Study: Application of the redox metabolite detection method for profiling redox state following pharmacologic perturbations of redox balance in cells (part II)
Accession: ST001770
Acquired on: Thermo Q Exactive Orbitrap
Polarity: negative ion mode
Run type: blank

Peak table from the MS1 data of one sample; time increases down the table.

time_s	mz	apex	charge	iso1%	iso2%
56	182.989	2.5e4	-	-	-
56	226.181	2.4e4	-	-	-
56	231.089	1.9e4	-	-	-
56	395.152	1.9e4	-	-	-
56	238.870	1.8e4	-	-	-
56	286.859	1.7e4	-	-	-
56	229.073	1.6e4	-	-	-
56	270.099	1.6e4	-	-	-
56	488.877	1.5e4	-	-	-
56	501.134	1.4e4	-	-	-
57	80.012	3.1e4	-	-	-
57	167.072	3.0e4	-	-	-
57	149.995	2.6e4	-	-	-
57	353.216	2.2e4	-	-	-
57	228.089	2.0e4	-	-	-
57	311.223	1.8e4	-	-	-
57	386.183	1.8e4	-	-	-
57	327.218	1.7e4	-	-	-
57	252.090	1.7e4	-	-	-
57	295.207	1.5e4	-	-	-
57	247.084	1.5e4	-	-	-
57	225.161	1.5e4	-	-	-
57	242.104	1.4e4	-	-	-
59	250.037	2.7e4	-	-	-
59	107.934	2.6e4	-	-	-
59	126.056	2.6e4	-	-	-
59	203.057	2.6e4	-	-	-
59	313.175	2.2e4	-	-	-
59	295.138	1.9e4	-	-	-
59	268.119	1.7e4	-	-	-
59	310.878	1.7e4	-	-	-
59	239.068	1.7e4	-	-	-
59	225.113	1.4e4	-	-	-
59	328.155	1.3e4	-	-	-
60	429.034	2.7e4	-	-	-
60	228.161	1.8e4	-	-	-
60	307.213	1.8e4	-	-	-
60	239.202	1.7e4	-	-	-
60	243.160	1.7e4	-	-	-
60	429.323	1.7e4	-	-	-
60	243.124	1.6e4	-	-	-
60	300.811	1.4e4	-	-	-
60	356.997	1.4e4	-	-	-
60	223.109	1.3e4	-	-	-
62	163.077	2.8e4	-	-	-
62	136.999	2.8e4	-	-	-
62	263.881	2.8e4	-	-	-
62	136.015	2.1e4	-	-	-
62	261.134	1.8e4	-	-	-
62	243.180	1.5e4	-	-	-
65	299.149	2.6e4	-	-	-
65	111.009	2.5e4	-	-	-
65	297.280	2.4e4	-	-	-
65	278.828	2.4e4	-	-	-
65	257.846	2.3e4	-	-	-
65	299.259	2.1e4	-	-	-
65	260.849	2.0e4	-	-	-
65	162.983	2.0e4	-	-	-
65	343.872	1.7e4	-	-	-
65	230.986	1.7e4	-	-	-
67	305.972	2.8e4	-	-	-
67	225.161	2.0e4	-	-	-
67	313.910	1.7e4	-	-	-
67	231.175	1.4e4	-	-	-
67	324.857	1.4e4	-	-	-
67	397.199	1.4e4	-	-	-
67	235.182	1.3e4	-	-	-
68	280.207	2.7e4	-	-	-
68	309.154	1.6e4	-	-	-
69	315.894	2.8e4	-	-	-
69	99.020	2.4e4	-	-	-
69	262.145	2.3e4	-	-	-
69	226.109	2.0e4	-	-	-
69	403.265	1.9e4	-	-	-
69	316.140	1.8e4	-	-	-
69	293.212	1.8e4	-	-	-
69	223.109	1.6e4	-	-	-
69	228.161	1.4e4	-	-	-
71	151.077	3.1e4	-	-	-
71	166.041	2.5e4	-	-	-
71	221.182	2.4e4	-	-	-
71	267.160	2.4e4	-	-	-
71	251.148	2.0e4	-	-	-
71	257.239	2.0e4	-	-	-
71	255.160	1.9e4	-	-	-
71	242.104	1.6e4	-	-	-
71	259.106	1.5e4	-	-	-
71	255.197	1.5e4	-	-	-
73	149.995	2.6e4	-	-	-
73	215.129	2.6e4	-	-	-
73	119.035	2.5e4	-	-	-
73	192.912	2.5e4	-	-	-
73	207.103	2.5e4	-	-	-
73	159.031	2.4e4	-	-	-
73	396.026	2.2e4	-	-	-
73	74.025	2.1e4	-	-	-
73	269.139	1.6e4	-	-	-
73	386.183	1.5e4	-	-	-
73	350.871	1.5e4	-	-	-
73	243.179	1.5e4	-	-	-
